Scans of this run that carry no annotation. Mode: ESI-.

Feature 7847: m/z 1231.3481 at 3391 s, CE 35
422.1395 -> I=14
615.1860 -> I=22
616.1857 -> I=13
635.0664 -> I=27
685.1472 -> I=16
896.1990 -> I=49
904.3555 -> I=21
906.4175 -> I=23
912.1707 -> I=23
922.3032 -> I=14
1026.1853 -> I=10
1068.2146 -> I=85
1082.6409 -> I=12
1087.0229 -> I=10
1088.3003 -> I=100
1110.8693 -> I=33
1170.3280 -> I=68
1177.7474 -> I=32
1187.7788 -> I=60
1212.0822 -> I=90
1213.6460 -> I=12
1214.4650 -> I=22

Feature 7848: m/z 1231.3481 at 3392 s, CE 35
471.1764 -> I=41
525.0962 -> I=45
591.2820 -> I=17
617.3018 -> I=30
703.1921 -> I=9
719.0060 -> I=20
841.3027 -> I=23
907.4102 -> I=16
1071.6985 -> I=63
1087.0017 -> I=19
1115.4518 -> I=24
1130.3351 -> I=43
1173.5159 -> I=29
1188.6768 -> I=100
1189.5320 -> I=78

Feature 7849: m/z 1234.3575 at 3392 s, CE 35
469.1010 -> I=46
472.2657 -> I=42
528.9675 -> I=46
617.9160 -> I=59
668.7370 -> I=36
676.0115 -> I=66
822.1451 -> I=36
984.3235 -> I=58
1058.7729 -> I=49
1069.3120 -> I=75
1072.1704 -> I=43
1089.3778 -> I=86
1099.7576 -> I=100
1216.7805 -> I=56

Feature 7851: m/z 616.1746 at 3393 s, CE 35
307.1194 -> I=13
308.0971 -> I=12
325.1255 -> I=5
326.1251 -> I=6
350.2581 -> I=8
390.1913 -> I=5
425.2703 -> I=8
426.1833 -> I=9
427.2723 -> I=17
428.2301 -> I=48
451.1697 -> I=7
452.1549 -> I=22
469.3289 -> I=42
470.1588 -> I=89
471.1581 -> I=30
472.2477 -> I=100
510.2996 -> I=20
513.2037 -> I=7
514.1974 -> I=32
553.7471 -> I=10
554.3477 -> I=21
572.0304 -> I=6

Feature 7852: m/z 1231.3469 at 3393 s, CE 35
524.9008 -> I=66
624.3895 -> I=21
672.9755 -> I=49
881.9523 -> I=30
990.1171 -> I=47
1051.4133 -> I=100
1057.1035 -> I=40
1069.4680 -> I=21
1071.0763 -> I=32
1088.5083 -> I=33
1112.7273 -> I=25
1131.1173 -> I=92
1171.1086 -> I=17
1188.6064 -> I=13
1189.3657 -> I=44
1213.0229 -> I=27
1215.3359 -> I=51

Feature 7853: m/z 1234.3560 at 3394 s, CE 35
382.2438 -> I=17
471.2626 -> I=11
639.0038 -> I=12
652.1196 -> I=16
767.8043 -> I=24
904.4642 -> I=38
954.0648 -> I=17
1104.4702 -> I=43
1172.7068 -> I=100
1184.4485 -> I=52

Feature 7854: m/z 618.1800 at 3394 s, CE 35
307.3532 -> I=8
308.2377 -> I=7
309.2418 -> I=10
310.0917 -> I=7
327.1846 -> I=7
427.1493 -> I=12
428.2036 -> I=29
429.2549 -> I=17
430.2620 -> I=30
453.2015 -> I=10
454.2278 -> I=21
470.1962 -> I=31
471.2540 -> I=58
472.1832 -> I=100
473.1649 -> I=37
474.1532 -> I=85
511.5478 -> I=7
512.3034 -> I=11
514.1373 -> I=7
515.2399 -> I=11
516.1409 -> I=32
555.9573 -> I=26

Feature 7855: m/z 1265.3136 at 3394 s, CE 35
563.1230 -> I=100
656.5065 -> I=29
914.9971 -> I=62
933.6191 -> I=17
1229.5256 -> I=33

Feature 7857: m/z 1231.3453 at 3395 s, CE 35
537.2323 -> I=49
583.0427 -> I=29
669.2643 -> I=100
766.0509 -> I=22
779.1144 -> I=75
945.8436 -> I=47
957.4982 -> I=20
1089.0983 -> I=29
1189.0699 -> I=20
1197.3000 -> I=26
1201.3387 -> I=33
1213.6045 -> I=54
1215.3551 -> I=71

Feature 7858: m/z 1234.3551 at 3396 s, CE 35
659.3167 -> I=55
1044.1289 -> I=90
1046.1343 -> I=32
1070.0146 -> I=54
1072.4362 -> I=36
1089.7042 -> I=100
1190.3679 -> I=29
1198.2229 -> I=54
1216.4231 -> I=57

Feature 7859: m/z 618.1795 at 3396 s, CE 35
307.3475 -> I=5
308.1910 -> I=7
309.1646 -> I=9
310.1865 -> I=5
427.2456 -> I=12
428.2653 -> I=21
429.1584 -> I=17
430.1920 -> I=27
453.2670 -> I=9
454.2101 -> I=16
469.2114 -> I=5
470.2435 -> I=25
471.2189 -> I=49
472.1678 -> I=100
473.1830 -> I=33
474.2016 -> I=75
512.0415 -> I=18
514.4217 -> I=6
515.1757 -> I=5
516.2496 -> I=20
556.1641 -> I=22
574.2273 -> I=5

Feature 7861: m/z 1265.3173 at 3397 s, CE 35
575.3329 -> I=100
615.5691 -> I=18
1138.6437 -> I=36
1221.3950 -> I=48
1233.3408 -> I=47
1247.3788 -> I=28

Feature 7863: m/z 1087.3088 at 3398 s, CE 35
453.1332 -> I=9
587.2742 -> I=13
588.3347 -> I=13
635.4060 -> I=20
731.5421 -> I=14
779.4770 -> I=5
880.9974 -> I=27
923.3684 -> I=40
925.4720 -> I=100
943.1449 -> I=23

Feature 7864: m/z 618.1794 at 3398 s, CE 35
308.1888 -> I=7
309.1790 -> I=7
326.9685 -> I=5
351.1457 -> I=6
427.1892 -> I=8
428.2548 -> I=20
429.2180 -> I=15
430.2414 -> I=30
452.5361 -> I=5
453.2953 -> I=6
454.1142 -> I=14
469.5158 -> I=9
470.3614 -> I=19
471.1772 -> I=43
472.1666 -> I=100
473.1927 -> I=34
474.2260 -> I=69
512.2048 -> I=15
514.2042 -> I=6
515.2491 -> I=13
516.2268 -> I=26
556.1032 -> I=31

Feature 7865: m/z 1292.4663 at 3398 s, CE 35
394.1977 -> I=56
486.1603 -> I=82
615.0873 -> I=35
675.1132 -> I=100
829.6581 -> I=66
1147.8018 -> I=34

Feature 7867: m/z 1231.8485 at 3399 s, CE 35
348.8633 -> I=25
549.2612 -> I=100
569.0415 -> I=27
617.1779 -> I=16
768.3722 -> I=13
1005.5039 -> I=16
1026.2661 -> I=15
1055.3748 -> I=12
1068.1403 -> I=67
1087.1179 -> I=58
1159.3575 -> I=25
1169.2610 -> I=17
1171.4081 -> I=22
1187.0889 -> I=32
1212.0162 -> I=40

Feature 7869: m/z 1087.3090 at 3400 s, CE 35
312.9195 -> I=14
349.3960 -> I=8
549.5598 -> I=6
551.4877 -> I=5
616.9061 -> I=17
745.2988 -> I=7
779.2392 -> I=24
821.2494 -> I=8
923.2019 -> I=38
925.1915 -> I=100

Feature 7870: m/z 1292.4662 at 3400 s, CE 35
675.1528 -> I=100
1271.6516 -> I=78

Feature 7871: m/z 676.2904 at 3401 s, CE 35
254.1547 -> I=7
272.1665 -> I=40
403.3068 -> I=25
587.2211 -> I=22
588.2469 -> I=100
606.3352 -> I=3

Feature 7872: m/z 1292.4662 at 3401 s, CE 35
639.2502 -> I=86
787.1135 -> I=57
931.1649 -> I=37
984.9202 -> I=60
1004.8042 -> I=88
1070.5354 -> I=100
1166.1229 -> I=60
1275.3184 -> I=58

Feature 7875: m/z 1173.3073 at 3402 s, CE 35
1129.2520 -> I=100
1141.1534 -> I=78

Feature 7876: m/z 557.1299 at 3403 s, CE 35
349.0715 -> I=5
472.1521 -> I=3
513.2012 -> I=100

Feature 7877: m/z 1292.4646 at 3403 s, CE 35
589.0303 -> I=38
672.9454 -> I=77
676.8159 -> I=61
694.2840 -> I=100
1262.3986 -> I=43
1271.6982 -> I=49
1292.4717 -> I=85

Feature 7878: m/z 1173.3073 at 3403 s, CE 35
626.5509 -> I=100
866.1274 -> I=61
999.3827 -> I=58

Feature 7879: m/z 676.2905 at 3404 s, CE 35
254.0121 -> I=5
272.1577 -> I=31
403.2768 -> I=18
587.1556 -> I=23
588.2302 -> I=100
606.2367 -> I=7

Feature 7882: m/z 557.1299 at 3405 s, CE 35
163.0072 -> I=3
349.2066 -> I=5
471.1402 -> I=4
513.0624 -> I=100

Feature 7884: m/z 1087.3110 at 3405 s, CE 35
428.1907 -> I=41
549.1219 -> I=25
569.6717 -> I=17
573.2074 -> I=26
615.5839 -> I=41
617.8047 -> I=39
618.5726 -> I=43
713.4669 -> I=44
762.1528 -> I=20
923.1975 -> I=11
923.9800 -> I=47
925.4968 -> I=74
926.3387 -> I=26
1044.0291 -> I=22
1052.2635 -> I=13
1067.9369 -> I=100
1070.4176 -> I=25

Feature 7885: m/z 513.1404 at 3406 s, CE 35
163.0419 -> I=49
325.2272 -> I=3
349.1045 -> I=100
469.2621 -> I=40

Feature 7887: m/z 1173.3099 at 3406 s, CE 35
865.4208 -> I=45
1128.8140 -> I=50
1154.7712 -> I=100

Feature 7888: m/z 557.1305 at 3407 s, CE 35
349.2454 -> I=5
469.2615 -> I=3
513.1791 -> I=100

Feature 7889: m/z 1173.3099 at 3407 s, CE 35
459.3242 -> I=100
1129.0952 -> I=63
1130.3862 -> I=24

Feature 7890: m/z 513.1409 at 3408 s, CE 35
162.9595 -> I=48
325.1708 -> I=8
349.1151 -> I=100
469.1705 -> I=38

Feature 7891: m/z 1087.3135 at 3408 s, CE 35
523.2970 -> I=41
572.7999 -> I=22
617.9175 -> I=100
641.0510 -> I=73
738.2260 -> I=62
879.4036 -> I=39
924.1788 -> I=82
925.7792 -> I=30
926.4985 -> I=50
944.1877 -> I=52

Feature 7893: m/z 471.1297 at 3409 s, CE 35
145.0531 -> I=10
163.0636 -> I=46
307.1725 -> I=100
325.1336 -> I=7
350.1195 -> I=4
427.2230 -> I=29

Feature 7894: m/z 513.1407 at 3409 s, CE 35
163.0305 -> I=45
324.9959 -> I=4
349.1598 -> I=100
469.2355 -> I=38

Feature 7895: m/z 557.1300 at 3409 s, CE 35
349.2070 -> I=3
513.1425 -> I=100
514.0789 -> I=30

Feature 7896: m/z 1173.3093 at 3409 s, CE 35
1095.3489 -> I=100
1130.9607 -> I=54

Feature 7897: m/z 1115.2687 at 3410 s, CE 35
605.2167 -> I=100

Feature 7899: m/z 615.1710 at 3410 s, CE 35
307.1780 -> I=14
325.1642 -> I=7
349.1129 -> I=10
389.1964 -> I=4
425.1887 -> I=11
427.1745 -> I=46
451.1152 -> I=19
469.1721 -> I=100
471.1927 -> I=88
509.2580 -> I=16
513.2894 -> I=19
553.2058 -> I=17
571.2380 -> I=5

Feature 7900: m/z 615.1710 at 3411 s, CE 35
307.1130 -> I=6
308.1625 -> I=9
309.1298 -> I=8
350.2683 -> I=4
351.1054 -> I=5
426.1263 -> I=4
427.2460 -> I=17
428.1989 -> I=16
429.1822 -> I=31
452.1503 -> I=6
453.2189 -> I=18
469.3773 -> I=19
470.2512 -> I=27
471.1729 -> I=100
472.2083 -> I=28
473.1562 -> I=69
509.3198 -> I=4
511.3329 -> I=14
514.3160 -> I=5
515.2245 -> I=26
555.1364 -> I=20
573.2405 -> I=5

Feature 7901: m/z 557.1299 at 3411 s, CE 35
513.1325 -> I=100
514.1179 -> I=44

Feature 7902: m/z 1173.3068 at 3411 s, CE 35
763.2029 -> I=23
1055.3147 -> I=100
1131.7393 -> I=38

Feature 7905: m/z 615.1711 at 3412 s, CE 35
307.2211 -> I=19
325.2088 -> I=9
349.2206 -> I=10
389.2435 -> I=7
425.2253 -> I=12
427.1965 -> I=54
451.2390 -> I=24
469.2609 -> I=100
471.2242 -> I=94
509.2836 -> I=18
513.1516 -> I=29
553.1970 -> I=24
571.2067 -> I=5

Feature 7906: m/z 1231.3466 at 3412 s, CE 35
735.4235 -> I=50
874.6057 -> I=100
1055.3643 -> I=100
1169.4132 -> I=50

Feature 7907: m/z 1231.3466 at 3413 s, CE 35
565.3063 -> I=58
903.9458 -> I=20
1005.7896 -> I=26
1211.8735 -> I=100

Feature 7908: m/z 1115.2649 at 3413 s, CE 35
1027.4872 -> I=100

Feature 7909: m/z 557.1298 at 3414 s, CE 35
513.0898 -> I=100
514.2410 -> I=7

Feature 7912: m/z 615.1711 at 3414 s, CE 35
307.1027 -> I=15
308.0775 -> I=10
325.1534 -> I=6
326.2745 -> I=6
349.1407 -> I=6
350.1823 -> I=4
390.2065 -> I=5
425.1902 -> I=9
426.1409 -> I=12
427.2667 -> I=26
428.2477 -> I=54
451.2438 -> I=11
452.1650 -> I=21
469.1850 -> I=51
470.1587 -> I=100
471.1516 -> I=41
472.1890 -> I=91
510.3049 -> I=25
513.1041 -> I=10
514.2087 -> I=31
554.1660 -> I=20
572.2560 -> I=6

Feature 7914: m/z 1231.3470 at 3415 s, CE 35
923.6953 -> I=42
1040.9323 -> I=52
1211.6814 -> I=100

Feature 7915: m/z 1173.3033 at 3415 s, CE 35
546.2156 -> I=24
617.4357 -> I=14
881.3280 -> I=100
1086.8108 -> I=38
1114.5519 -> I=45
1130.3170 -> I=19
1131.4019 -> I=90

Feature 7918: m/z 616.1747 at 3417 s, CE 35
307.1342 -> I=17
308.2417 -> I=8
325.1388 -> I=5
326.1379 -> I=4
350.2491 -> I=4
425.0630 -> I=8
426.2634 -> I=11
427.2476 -> I=25
428.2428 -> I=47
451.2144 -> I=11
452.2075 -> I=14
469.1483 -> I=51
470.2173 -> I=100
471.1282 -> I=33
472.2117 -> I=76
509.3746 -> I=6
510.2285 -> I=20
513.0535 -> I=7
514.1489 -> I=22
553.2776 -> I=6
554.1467 -> I=17
572.1774 -> I=6

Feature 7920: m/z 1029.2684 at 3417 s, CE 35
604.8853 -> I=7
821.1143 -> I=12
985.4172 -> I=100

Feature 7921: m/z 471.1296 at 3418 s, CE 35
145.0376 -> I=8
162.9988 -> I=47
307.2005 -> I=100
325.1337 -> I=7
427.2108 -> I=32

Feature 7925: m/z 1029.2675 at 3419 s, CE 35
882.2740 -> I=35
985.3234 -> I=100

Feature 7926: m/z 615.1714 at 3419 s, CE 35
307.1920 -> I=12
308.2006 -> I=10
325.2192 -> I=4
326.1673 -> I=6
349.1003 -> I=4
350.1493 -> I=8
425.1122 -> I=10
426.2018 -> I=15
427.2031 -> I=21
428.2682 -> I=59
451.1506 -> I=8
452.2122 -> I=17
469.1283 -> I=34
470.1479 -> I=100
471.2908 -> I=38
472.1415 -> I=75
510.1328 -> I=29
512.9625 -> I=5
514.1774 -> I=23
554.1245 -> I=24
572.1088 -> I=7

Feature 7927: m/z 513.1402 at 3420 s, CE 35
163.0196 -> I=57
164.0379 -> I=15
325.1604 -> I=6
349.1669 -> I=100
350.2227 -> I=66
469.1653 -> I=23
470.1467 -> I=35

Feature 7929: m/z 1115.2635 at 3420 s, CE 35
1099.7866 -> I=100

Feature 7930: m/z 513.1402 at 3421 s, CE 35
162.9952 -> I=59
164.1142 -> I=17
325.1275 -> I=6
326.2184 -> I=4
349.1226 -> I=100
350.1753 -> I=69
469.1381 -> I=24
470.2989 -> I=42

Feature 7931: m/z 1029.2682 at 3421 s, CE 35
721.1176 -> I=23
883.0547 -> I=56
943.2632 -> I=28
985.2847 -> I=100

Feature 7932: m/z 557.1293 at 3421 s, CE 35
473.2943 -> I=3
513.1729 -> I=6
514.3994 -> I=19
515.2283 -> I=100

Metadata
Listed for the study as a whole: Petroselinum crispum, blank sample
Acquired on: LTQ-FT (Thermo Fisher Scientific)
This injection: cultivar: Paramount; treatment: greenhouse grown; organism: Petroselinum crispum
Data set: LC-MS analysis of parsley
